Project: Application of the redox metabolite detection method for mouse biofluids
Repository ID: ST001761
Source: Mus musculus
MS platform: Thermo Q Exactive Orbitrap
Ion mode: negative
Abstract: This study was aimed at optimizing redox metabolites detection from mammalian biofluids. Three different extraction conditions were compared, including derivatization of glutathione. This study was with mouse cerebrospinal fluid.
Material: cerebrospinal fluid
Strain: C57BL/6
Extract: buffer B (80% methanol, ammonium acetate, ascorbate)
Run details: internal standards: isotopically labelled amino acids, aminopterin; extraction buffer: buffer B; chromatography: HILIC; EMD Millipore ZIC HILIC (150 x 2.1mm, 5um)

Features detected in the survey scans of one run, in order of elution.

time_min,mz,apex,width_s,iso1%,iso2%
19.49,654.787,2.8e4,43,-,-
19.49,111.020,2.8e4,6,-,-
19.49,614.804,2.7e4,37,-,-
19.49,621.798,2.7e4,23,-,-
19.49,126.020,2.6e4,6,-,-
19.49,578.815,2.5e4,9,-,-
19.49,153.092,2.3e4,15,-,-
19.49,470.838,2.2e4,8,-,-
19.49,505.834,2.1e4,9,-,-
19.49,154.087,2.1e4,11,-,-
19.49,212.075,2.0e4,8,-,-
19.51,200.958,6.8e4,78,-,-
19.51,96.978,6.5e4,94,-,-
19.51,484.851,5.0e4,36,-,-
19.51,860.387,4.8e4,9,-,-
19.51,792.747,4.1e4,35,-,-
19.51,894.704,4.0e4,14,-,-
19.51,306.985,2.9e4,5,-,-
19.51,149.010,2.8e4,24,-,-
19.51,944.694,2.8e4,6,-,-
19.51,651.794,2.5e4,24,-,-
19.51,199.098,2.4e4,38,-,-
19.51,244.906,2.1e4,12,-,-
19.51,143.035,2.0e4,8,-,-
19.51,465.856,1.9e4,24,-,-
19.51,689.442,1.9e4,6,-,-
19.51,715.756,1.9e4,14,-,-
19.54,134.973,3.7e4,39,-,-
19.54,944.361,3.6e4,14,-,-
19.54,359.892,3.5e4,28,-,-
19.54,343.897,3.3e4,26,-,-
19.54,951.693,2.8e4,27,-,-
19.54,454.352,2.3e4,6,-,-
19.54,858.046,2.3e4,8,-,-
19.54,127.040,1.9e4,27,-,-
19.56,878.214,4.6e4,20,-,-
19.56,93.019,3.3e4,6,-,-
19.56,898.710,3.2e4,15,-,-
19.56,767.751,3.0e4,9,-,-
19.56,240.950,2.8e4,30,-,-
19.56,419.867,2.1e4,11,-,-
19.58,633.297,5.6e4,35,-,-
19.59,187.956,5.7e4,33,-,-
19.59,296.908,3.5e4,33,-,-
19.59,186.972,2.8e4,21,-,-
19.59,362.892,2.0e4,11,-,-
19.61,401.872,1.6e5,38,-,-
19.61,802.740,1.4e5,41,-,-
19.61,80.012,1.4e5,30,-,-
19.61,767.419,1.2e5,33,-,-
19.61,652.792,1.1e5,48,-,-
19.61,983.678,1.0e5,41,-,-
19.61,792.246,6.2e4,35,-,-
19.61,696.774,6.0e4,8,-,-
19.61,873.717,5.5e4,41,-,-
19.61,164.964,5.5e4,38,-,-
19.61,803.074,5.4e4,35,-,-
19.61,895.708,5.2e4,20,-,-
19.61,931.029,5.0e4,26,-,-
19.61,232.925,4.1e4,23,-,-
19.61,480.853,4.0e4,44,-,-
19.61,100.989,3.7e4,15,-,-
19.61,228.944,3.5e4,17,-,-
19.61,560.818,2.7e4,31,-,-
19.61,91.639,2.4e4,42,-,-
19.61,931.363,2.3e4,6,-,-
19.61,269.928,2.2e4,6,-,-
19.61,296.919,2.1e4,8,-,-
19.61,495.835,2.1e4,8,-,-
19.64,666.282,6.6e4,23,-,-
19.64,898.211,5.8e4,26,-,-
19.64,441.865,4.9e4,44,-,-
19.64,507.836,4.7e4,29,-,-
19.64,896.042,4.0e4,14,-,-
19.64,100.982,3.7e4,8,-,-
19.64,684.781,3.1e4,32,-,-
19.64,234.158,2.1e4,14,-,-
19.64,334.876,1.9e4,9,-,-
19.66,395.969,2.7e4,3,-,-
19.66,456.940,2.3e4,4,-,-
19.66,860.053,1.6e5,38,-,-
19.66,368.885,5.1e4,32,-,-
19.66,838.397,5.0e4,29,-,-
19.66,984.179,3.2e4,15,-,-
19.66,270.942,3.1e4,18,-,-
19.66,172.970,2.6e4,20,-,-
19.66,122.033,2.3e4,20,-,-
19.66,227.072,2.1e4,6,-,-
19.68,237.932,2.8e4,16,-,-
19.69,908.707,1.5e5,42,-,-
19.69,272.922,1.2e5,29,-,-
19.69,683.444,9.8e4,8,-,-
19.69,944.027,8.7e4,38,-,-
19.69,966.017,7.5e4,33,-,-
19.69,253.927,6.3e4,20,-,-
19.69,825.232,5.8e4,38,-,-
19.69,931.195,4.3e4,42,136,-
19.69,826.735,4.2e4,6,-,-
19.69,789.744,3.8e4,20,-,-
19.69,966.353,3.8e4,12,-,-
19.69,399.885,3.0e4,15,-,-
19.69,384.877,2.4e4,11,-,-
19.69,221.183,2.4e4,3,-,-
19.69,154.088,2.1e4,6,-,-
19.71,547.828,3.6e4,23,31,-
19.72,838.063,1.5e5,35,-,-
19.72,950.693,1.3e5,41,-,-
19.72,348.388,1.1e5,21,-,-
19.72,368.384,9.7e4,25,-,-
19.72,732.096,8.2e4,36,-,-
19.72,758.759,7.8e4,44,-,-
19.72,864.724,7.4e4,48,-,-
19.72,970.689,6.4e4,47,-,-
19.72,979.348,5.7e4,27,-,-
19.72,144.111,5.6e4,348,-,-
19.72,666.784,5.4e4,36,-,-
19.72,336.901,5.3e4,32,-,-
19.72,825.398,4.4e4,24,-,-
19.72,313.918,4.3e4,23,-,-
19.72,739.763,4.3e4,15,-,-
19.72,202.953,4.0e4,30,-,-
19.72,732.430,4.0e4,26,-,-
19.72,293.920,3.9e4,33,-,-
19.72,754.423,3.1e4,9,-,-
19.72,838.731,3.0e4,23,-,-
19.72,158.989,2.8e4,29,-,-
19.72,508.837,2.6e4,14,-,-
19.72,207.139,2.4e4,8,-,-
19.72,335.398,2.4e4,5,-,-
19.72,621.799,2.2e4,5,-,-
19.72,944.362,2.1e4,15,-,-
19.72,91.638,1.9e4,30,-,-
19.74,754.088,9.6e4,38,-,-
19.74,246.943,8.8e4,30,-,-
19.74,526.829,7.8e4,24,-,-
19.74,772.250,7.3e4,38,-,-
19.74,141.982,5.6e4,27,-,-
19.74,845.229,5.4e4,41,-,-
19.74,190.955,4.2e4,27,-,-
19.74,719.099,3.7e4,12,-,-
19.74,145.984,3.6e4,35,-,-
19.74,909.372,3.3e4,12,-,-
19.74,442.865,3.1e4,27,-,-
19.74,256.927,3.0e4,17,-,-
19.74,767.753,2.8e4,9,-,-
19.74,123.057,2.4e4,35,-,-
19.74,664.784,2.3e4,13,-,-
19.74,396.961,1.9e4,6,-,-
19.74,580.314,1.9e4,5,63,-
19.77,895.373,1.2e5,39,-,-
19.77,266.929,7.7e4,72,-,-
19.77,295.907,7.2e4,33,-,-
19.77,613.803,7.2e4,46,-,-
19.77,100.002,5.7e4,32,-,-
19.77,402.873,5.2e4,29,-,-
19.77,386.882,4.9e4,24,-,-
19.77,686.781,4.2e4,34,-,-
19.77,100.989,4.1e4,9,-,-
19.77,228.944,3.9e4,11,-,-
19.77,204.971,3.8e4,21,-,-
19.77,894.704,3.6e4,14,-,-
19.77,122.972,3.2e4,8,-,-
19.77,162.967,3.2e4,9,-,-
19.77,754.757,2.8e4,6,-,-
19.77,173.082,2.7e4,27,-,-
19.77,314.919,2.7e4,11,-,-
19.77,212.003,2.5e4,35,-,-
19.77,159.066,2.3e4,12,-,-
19.77,149.010,2.3e4,15,-,-
19.77,93.018,2.2e4,9,-,-
19.77,169.124,2.2e4,18,-,-
19.77,213.143,2.0e4,15,-,-
19.77,227.072,1.9e4,5,-,-
19.79,335.900,9.7e4,36,-,-
19.79,306.986,2.5e4,7,-,-
19.79,86.025,2.2e4,17,-,-
19.79,103.040,2.2e4,18,-,-
19.79,257.982,2.0e4,5,-,-
19.82,171.961,8.5e4,32,-,-
19.82,134.986,6.7e4,74,-,-
19.82,277.925,5.8e4,30,-,-
19.82,142.983,4.1e4,38,-,-
19.82,220.147,3.6e4,5,-,-
19.82,134.047,3.2e4,32,-,-
19.82,100.982,3.1e4,9,-,-
19.82,803.408,2.7e4,12,-,-
19.82,82.975,2.7e4,9,-,-
19.82,199.134,1.9e4,6,-,-
19.82,153.092,1.9e4,8,-,-
19.84,249.171,1.9e4,8,-,-
19.87,314.900,5.9e4,40,-,-
19.87,878.714,4.0e4,15,-,-
19.87,145.124,2.6e4,23,-,-
19.87,155.072,2.5e4,18,-,-
19.87,914.701,2.3e4,6,-,-
19.87,454.352,2.1e4,3,-,-
19.89,303.903,2.2e4,3,-,-
19.89,580.815,2.2e4,6,-,-
19.89,228.944,2.1e4,3,-,-
19.92,739.263,5.9e4,42,-,-
19.92,909.039,4.7e4,5,-,-
19.92,788.738,3.6e4,20,-,-
19.92,194.083,2.4e4,42,-,-
19.92,233.192,2.0e4,8,-,-
19.92,226.019,1.9e4,12,-,-
19.94,129.020,9.4e4,15,-,-
19.94,951.194,3.9e4,41,-,-
19.94,885.702,3.6e4,12,-,-
19.94,609.791,3.6e4,18,-,-
19.94,495.836,2.5e4,6,-,-
19.94,858.048,2.3e4,6,-,-
19.94,947.685,2.3e4,8,-,-
19.94,651.795,2.2e4,5,-,-
19.94,161.046,2.0e4,12,-,-
19.96,694.770,1.9e4,20,-,-
19.97,958.682,4.2e4,6,-,-
19.97,821.723,3.5e4,12,-,-
19.97,93.019,3.2e4,17,-,-
19.97,644.788,3.1e4,3,-,-
19.97,122.033,2.9e4,47,-,-
19.97,169.087,2.8e4,35,-,-
19.97,548.817,2.7e4,6,-,-
19.97,768.740,2.4e4,17,-,-
19.97,346.915,1.9e4,30,-,-
19.99,598.811,2.1e4,24,-,-
19.99,852.717,4.6e4,12,-,-
19.99,306.986,3.5e4,5,-,-
19.99,456.940,3.0e4,5,-,-
19.99,629.788,2.9e4,18,-,-
19.99,416.948,2.6e4,5,-,-
19.99,631.799,2.2e4,12,-,-
19.99,456.858,1.9e4,5,-,-
20.01,662.773,3.2e4,12,-,-
20.02,673.770,5.0e4,11,55,-
20.02,576.804,4.7e4,13,-,-
20.02,693.767,4.7e4,9,-,-
20.02,726.752,4.6e4,12,-,-
20.02,779.736,4.3e4,12,-,-
20.02,124.041,3.8e4,261,-,-
20.02,505.835,3.7e4,10,-,-
20.02,832.716,3.5e4,11,-,-
20.02,409.868,3.2e4,8,-,-
20.02,682.772,2.8e4,18,-,-
20.02,462.850,2.7e4,9,-,-
20.02,159.067,2.7e4,20,-,-
20.02,333.899,2.7e4,10,-,-
20.02,384.877,2.4e4,11,-,-
20.02,350.893,2.3e4,9,-,-
20.02,641.781,2.2e4,8,-,-
20.02,587.799,2.1e4,11,-,-
20.02,470.838,2.1e4,12,-,-
20.02,155.072,2.1e4,17,-,-
20.02,179.056,2.0e4,15,-,-
20.02,492.846,1.9e4,12,-,-
20.04,364.874,6.0e4,17,-,-
20.04,746.748,4.5e4,8,-,-
20.04,799.732,4.4e4,11,-,-
20.04,523.821,3.5e4,17,-,-
20.04,715.757,3.4e4,17,-,-
20.04,515.832,3.4e4,3,-,-
20.04,114.020,1.9e4,20,-,-
20.07,640.782,6.2e4,9,-,-
20.07,620.787,5.5e4,10,-,-
20.07,450.843,4.8e4,12,-,-
20.07,417.856,4.7e4,12,-,-
20.07,356.885,4.2e4,12,-,-
20.07,567.803,3.8e4,12,-,-
20.07,735.753,2.5e4,18,-,-
20.07,905.697,2.5e4,8,-,-
20.07,134.047,2.4e4,12,-,-
20.07,584.824,2.1e4,5,-,-
20.07,227.129,2.1e4,8,-,-
20.07,112.041,2.0e4,12,-,-
20.09,396.961,3.0e4,5,-,-
20.09,564.795,2.0e4,10,-,-
20.09,628.773,9.0e4,13,-,-
20.09,355.873,8.9e4,14,-,-
20.09,395.969,5.8e4,5,-,-
20.09,344.878,5.7e4,21,-,-
20.09,840.706,5.6e4,15,-,-
20.09,734.739,4.5e4,14,-,-
20.09,556.807,4.1e4,5,-,-
20.09,336.889,3.8e4,8,-,-
20.09,668.766,3.1e4,9,36,-
20.09,303.903,2.8e4,10,-,-
20.09,518.851,2.5e4,15,-,-
20.09,637.774,2.4e4,6,-,-
20.09,389.871,2.4e4,6,-,-
20.09,211.134,2.1e4,11,-,-
20.09,648.770,2.0e4,11,-,-
20.11,397.860,5.2e4,15,-,-
20.12,394.852,3.2e4,14,-,-
20.12,458.830,2.1e4,10,-,-
20.14,408.856,1.3e5,12,-,-
20.14,375.870,8.0e4,9,-,-
20.14,291.895,4.8e4,14,-,-
20.14,946.671,3.9e4,11,-,-
20.14,372.861,3.6e4,7,-,-
20.14,511.810,2.6e4,5,-,-
20.14,461.838,2.4e4,6,-,-
20.14,338.885,2.3e4,9,-,-
20.14,500.815,2.3e4,14,-,-
20.17,456.835,1.2e5,14,-,-
20.17,522.806,7.4e4,14,-,-
20.17,562.800,7.1e4,12,-,-
20.17,750.715,2.7e4,8,-,-
20.17,681.757,2.7e4,9,-,-
20.17,388.868,2.6e4,12,-,-
20.17,428.861,2.2e4,8,-,-
20.17,636.759,1.9e4,6,-,-
20.17,368.872,1.9e4,9,-,-
20.19,425.843,3.7e4,8,-,-
20.19,578.774,3.3e4,12,-,-
20.19,363.860,3.2e4,9,-,-
20.19,93.019,2.8e4,9,-,-
20.19,418.867,2.3e4,14,-,-
20.19,494.831,2.2e4,12,-,-
20.19,111.045,2.2e4,44,-,-
20.19,856.680,2.0e4,8,-,-
20.19,606.780,1.9e4,10,-,-
20.19,300.917,1.9e4,8,-,-
20.22,472.809,5.5e4,15,-,-
20.22,306.986,5.2e4,3,-,-
20.22,416.948,3.3e4,5,-,-
20.22,644.747,3.3e4,12,-,-
20.22,405.847,2.9e4,6,-,-
20.22,352.866,2.7e4,8,-,-
20.24,538.780,4.3e4,12,-,-
20.24,312.876,1.9e4,15,-,-
20.27,282.903,3.1e4,50,-,-
20.27,424.830,3.0e4,9,-,-
20.27,466.791,2.1e4,6,-,-
20.27,224.083,2.0e4,7,-,-
20.29,554.756,3.0e4,13,-,-
20.29,516.788,2.5e4,5,-,-
20.29,93.019,1.9e4,9,-,-
20.29,326.188,1.9e4,5,-,-
20.31,322.896,2.2e4,17,-,-
20.32,432.816,1.0e5,20,-,-
20.32,222.924,3.4e4,48,-,-
20.34,306.986,1.0e5,4,-,-
20.34,257.982,7.5e4,4,-,-
20.34,432.922,7.2e4,5,-,-
20.34,416.948,4.5e4,5,-,-
20.34,74.994,3.2e4,26,-,-
20.34,246.904,3.0e4,17,-,-
20.34,152.989,2.8e4,9,-,-
20.34,145.014,2.4e4,38,-,-
20.34,364.992,2.2e4,3,-,-
20.34,221.155,2.1e4,9,-,-
20.34,199.098,2.0e4,9,-,-
20.37,326.852,1.3e5,37,-,-
20.37,328.850,2.2e4,21,-,-
20.37,169.098,2.1e4,8,-,-
20.37,165.997,2.0e4,21,-,-
20.39,366.845,1.0e5,35,-,-
20.39,488.783,3.1e4,21,-,-
20.39,198.005,2.4e4,27,-,-
20.39,224.166,1.8e4,5,-,-
20.42,223.134,2.0e4,3,-,-
20.42,570.729,1.9e4,24,-,-
20.44,448.790,5.6e4,29,-,-
20.44,182.932,5.0e4,44,-,-
20.44,133.066,1.9e4,24,-,-
20.47,262.878,3.1e4,32,-,-
20.47,254.863,2.8e4,24,-,-
20.47,368.843,1.9e4,20,-,-
20.47,136.033,1.9e4,17,-,-
20.49,160.950,1.5e5,33,-,-
20.49,382.819,7.3e4,27,-,-
20.49,306.986,5.7e4,3,-,-
20.49,432.922,5.7e4,5,-,-
20.49,235.122,5.5e4,34,-,-
20.49,118.958,5.4e4,35,-,-
20.49,360.827,3.4e4,29,-,-
20.49,113.025,2.8e4,41,-,-
20.49,298.878,2.6e4,19,-,-
20.49,134.047,2.3e4,8,-,-
20.49,328.889,1.9e4,6,-,-
20.52,72.970,1.6e5,33,-,-
20.52,95.986,5.3e4,35,-,-
20.52,200.942,5.2e4,42,-,-
20.52,139.976,3.3e4,29,-,-
20.52,344.824,3.1e4,15,-,-
20.52,238.859,2.5e4,11,-,-
20.52,224.166,2.2e4,7,-,-
20.54,342.826,8.8e4,26,-,-
20.54,154.916,3.5e4,27,-,-
20.54,426.799,2.9e4,24,-,-
20.54,93.019,2.6e4,21,-,-
20.54,165.997,2.5e4,8,-,-
20.56,504.756,2.0e4,24,-,-
20.57,216.931,2.5e4,41,-,-
20.57,338.846,1.9e4,8,-,-
20.59,464.764,3.4e4,23,-,-
20.60,236.861,7.7e4,22,-,-
20.60,278.880,2.3e4,18,-,-
20.60,185.119,2.2e4,39,-,-
20.60,145.087,1.9e4,14,-,-
20.62,278.852,2.1e4,22,-,-
